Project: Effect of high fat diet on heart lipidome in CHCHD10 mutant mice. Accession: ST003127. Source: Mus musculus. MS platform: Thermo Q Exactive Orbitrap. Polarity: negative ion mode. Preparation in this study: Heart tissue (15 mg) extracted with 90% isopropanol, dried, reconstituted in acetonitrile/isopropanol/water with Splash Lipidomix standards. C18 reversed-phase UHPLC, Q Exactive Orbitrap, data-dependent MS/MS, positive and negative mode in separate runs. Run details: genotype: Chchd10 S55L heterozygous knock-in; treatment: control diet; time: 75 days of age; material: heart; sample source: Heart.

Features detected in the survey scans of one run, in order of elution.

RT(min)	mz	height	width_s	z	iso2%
14.51	983.4611	1.4e5	15	-	-
14.51	981.5038	1.4e5	10	1	-
14.51	1035.4831	1.3e5	15	-	-
14.51	1051.4465	1.2e5	8	-	-
14.51	220.8856	1.2e5	10	-	-
14.51	982.4532	1.0e5	13	-	-
14.51	747.5570	7.2e4	8	-	-
14.51	473.2817	5.7e4	7	-	-
14.51	1155.4823	5.2e4	12	-	-
14.51	1149.4658	5.1e4	16	1	-
14.51	906.5133	4.8e4	10	-	-
14.51	221.0110	4.7e4	12	-	-
14.51	221.1368	4.7e4	13	-	-
14.53	941.4882	2.7e5	23	-	-
14.53	1288.7361	9.5e4	12	-	-
14.53	1104.4823	8.5e4	15	1	-
14.53	1053.4437	7.3e4	14	-	-
14.53	889.5199	7.3e4	8	1	-
14.53	1030.4805	5.3e4	14	-	-
14.53	984.4867	5.3e4	7	-	-
14.53	804.5174	4.4e4	8	-	-
14.55	828.4800	4.4e5	13	1	-
14.55	848.5446	3.7e5	13	1	-
14.55	1036.4976	1.8e5	15	1	-
14.55	1026.4669	9.3e4	14	-	-
14.55	1261.7187	6.6e4	13	1	86
14.55	890.4499	6.1e4	13	-	-
14.55	818.4510	5.5e4	12	-	-
14.55	913.4563	5.2e4	12	-	-
14.55	820.4514	4.3e4	7	-	-
14.55	1172.4684	4.2e4	16	-	-
14.56	797.5341	5.0e5	14	1	20
14.56	1271.7469	3.1e5	14	1	30
14.56	669.4500	1.1e5	16	-	-
14.56	985.4582	9.4e4	22	-	-
14.56	271.0456	6.8e4	13	-	-
14.56	1197.7467	6.2e4	12	1	-
14.56	997.5146	5.7e4	13	-	-
14.56	819.5175	4.7e4	10	-	-
14.56	1225.7397	4.4e4	9	-	-
14.58	909.5509	3.5e5	16	1	18
14.58	842.5149	2.6e5	12	1	-
14.58	845.4691	1.5e5	13	1	-
14.58	896.4663	1.3e5	15	1	-
14.58	759.5184	1.1e5	13	-	-
14.58	1103.4684	6.8e4	12	-	-
14.58	1339.7331	6.3e4	13	-	-
14.58	1289.7412	5.8e4	13	-	-
14.58	844.4541	4.6e4	8	-	-
14.60	924.5757	1.1e5	13	1	-
14.62	249.9778	1.9e5	23	-	-
14.62	791.5179	1.4e5	21	-	-
14.62	235.9256	1.0e5	47	-	-
14.62	1118.4286	4.6e4	12	1	-
14.64	806.5337	4.6e4	23	-	-
14.68	446.3761	1.0e5	9	1	-
14.72	918.4961	2.0e5	9	1	-
14.72	891.4794	7.8e4	13	1	55
14.72	968.5634	7.8e4	12	1	-
14.72	986.4810	6.4e4	9	1	-
14.74	901.5065	5.8e5	12	1	15
14.74	969.4928	1.7e5	9	1	19
14.74	748.5135	1.6e5	15	1	14
14.74	804.4807	1.4e5	13	1	-
14.74	693.4711	9.0e4	12	1	-
14.74	963.4771	7.4e4	12	1	-
14.74	1004.1862	6.9e4	11	1	39
14.74	299.9187	5.4e4	16	-	-
14.76	1037.4906	8.6e4	19	-	-
14.76	907.5344	4.8e4	9	-	-
14.76	1031.4637	4.7e4	12	-	-
14.76	872.4670	4.5e4	11	1	-
14.78	737.4956	9.1e4	15	1	-
14.78	904.5318	5.1e4	11	-	-
14.78	1283.5968	5.0e4	16	1	-
14.78	917.5668	4.5e4	12	-	-
14.78	1589.0633	4.4e4	5	1	-
14.80	868.5307	3.8e5	10	1	23
14.80	817.5351	3.2e5	13	-	-
14.80	930.5019	6.7e4	8	1	-
14.80	602.4825	6.4e4	12	-	-
14.80	898.4840	6.1e4	17	-	-
14.80	763.5096	4.2e4	8	-	-
14.82	740.5216	5.3e4	24	-	-
14.84	1055.5312	1.2e5	16	1	-
14.84	299.2589	5.1e4	6	-	-
14.86	935.5364	4.1e5	14	1	20
14.86	980.5180	2.4e5	14	-	-
14.86	902.5273	1.9e5	9	1	-
14.86	998.4892	1.8e5	14	1	43
14.86	830.4960	1.8e5	13	1	-
14.86	1002.5092	1.2e5	14	-	-
14.86	212.6427	9.1e4	12	-	-
14.86	820.5138	7.7e4	19	-	-
14.86	976.5066	7.5e4	15	-	-
14.86	894.5858	4.6e4	8	-	-
14.86	1032.5263	4.5e4	15	-	-
14.86	212.8937	4.4e4	9	-	-
14.88	908.5181	2.1e5	15	1	68
14.88	1003.5237	1.6e5	14	1	32
14.88	964.5393	1.1e5	8	1	-
14.88	989.4919	7.3e4	14	-	-
14.88	1064.4832	7.2e4	5	1	-
14.88	1071.5094	7.1e4	14	1	-
14.88	1116.4926	6.9e4	13	1	-
14.88	1015.4829	5.3e4	10	-	-
14.88	1070.4953	5.2e4	10	-	-
14.88	212.7681	4.3e4	9	-	-
14.90	986.5347	5.3e5	15	1	20
14.90	995.5077	1.6e5	13	1	51
14.90	1048.5052	1.6e5	13	1	25
14.90	1054.5226	1.4e5	15	-	-
14.90	1066.4783	8.1e4	17	1	-
14.90	1038.4939	7.1e4	14	-	-
14.90	991.6384	5.6e4	12	-	-
14.90	978.5050	5.3e4	10	-	-
14.92	934.5212	2.3e5	14	-	-
14.92	981.5225	1.5e5	15	1	-
14.92	790.5431	1.5e5	7	1	-
14.92	1266.9833	1.5e5	171	-	-
14.92	695.4655	1.2e5	14	-	-
14.92	970.5173	7.8e4	10	-	-
14.92	340.2027	5.8e4	33	-	-
14.92	1367.9778	4.2e4	15	-	-
14.94	944.5093	1.6e5	13	1	-
14.94	1012.4963	6.9e4	9	-	-
14.94	943.4952	6.2e4	12	-	-
14.94	992.4795	4.4e4	20	-	-
14.95	719.4868	4.4e5	20	1	12
14.95	1028.5387	5.8e4	12	1	-
14.97	221.1542	7.2e4	23	-	-
14.97	1063.4907	5.5e4	14	-	-
14.97	845.5176	4.4e4	7	-	-
14.99	1592.0680	1.8e5	10	1	41
14.99	895.5347	9.0e4	13	-	-
14.99	696.4692	4.5e4	16	-	-
15.01	710.4768	2.1e5	12	1	-
15.01	808.5494	1.2e5	12	1	-
15.01	814.5184	1.1e5	9	-	-
15.01	938.4565	1.1e5	13	-	-
15.01	1542.0507	5.7e4	13	1	-
15.01	1012.5502	5.7e4	6	-	-
15.01	961.5232	5.1e4	9	-	-
15.01	1006.4408	4.7e4	11	-	-
15.03	922.4829	4.4e5	15	1	16
15.03	892.5316	3.6e5	13	1	-
15.03	917.4661	1.1e5	14	1	-
15.03	837.4900	6.4e4	12	1	-
15.03	646.5089	5.9e4	10	1	-
15.05	871.4852	5.6e5	14	1	13
15.05	870.4688	1.5e5	15	-	-
15.05	990.4678	1.4e5	13	-	-
15.05	884.4854	1.2e5	9	1	-
15.05	944.5625	1.2e5	12	1	-
15.05	973.4400	8.4e4	12	1	-
15.05	1596.0024	8.4e4	9	1	-
15.05	912.4531	7.5e4	12	-	-
15.05	764.5221	7.4e4	18	-	-
15.05	932.4393	7.0e4	16	-	-
15.05	1000.4270	6.3e4	11	1	82
15.05	882.5034	5.0e4	9	-	-
15.07	844.4664	2.1e5	13	1	43
15.07	939.4724	1.7e5	13	1	22
15.07	1574.0199	1.6e5	9	1	59
15.07	984.4532	1.2e5	13	1	27
15.07	960.5213	9.9e4	15	-	-
15.07	934.4386	8.8e4	16	1	66
15.07	1566.0542	7.5e4	13	1	-
15.07	815.5202	6.7e4	10	-	-
15.07	751.5442	5.8e4	9	-	-
15.07	906.4649	5.5e4	13	1	-
15.07	1058.4573	5.2e4	14	1	-
15.09	526.4473	3.3e5	12	1	13
15.09	916.4651	2.4e5	14	-	-
15.09	849.5045	1.5e5	13	-	-
15.09	516.4183	1.2e5	13	1	35
15.09	1052.4404	6.0e4	14	1	-
15.09	937.5220	4.6e4	5	-	-
15.11	543.4376	3.1e5	12	1	19
15.11	991.4757	1.1e5	13	-	-
15.11	871.5332	9.7e4	12	1	-
15.11	931.4371	6.8e4	13	-	-
15.11	933.4511	6.2e4	14	-	-
15.11	1007.4571	6.1e4	12	-	-
15.11	673.5254	5.9e4	7	-	-
15.11	1476.0611	5.4e4	8	-	-
15.11	900.4899	5.2e4	19	-	-
15.11	881.4764	4.9e4	11	-	-
15.11	793.5139	4.8e4	12	-	-
15.11	1004.4219	4.4e4	8	-	-
15.11	1045.4230	4.4e4	9	-	-
15.11	766.5799	4.4e4	13	-	-
15.11	956.4618	4.4e4	8	-	-
15.11	1041.4277	4.2e4	8	-	-
15.13	812.4847	1.1e5	12	-	-
15.13	848.4670	9.6e4	13	1	-
15.13	346.0553	7.4e4	15	-	-
15.13	723.5213	6.2e4	12	1	-
15.13	248.9214	5.9e4	21	-	-
15.13	842.4503	4.2e4	11	-	-
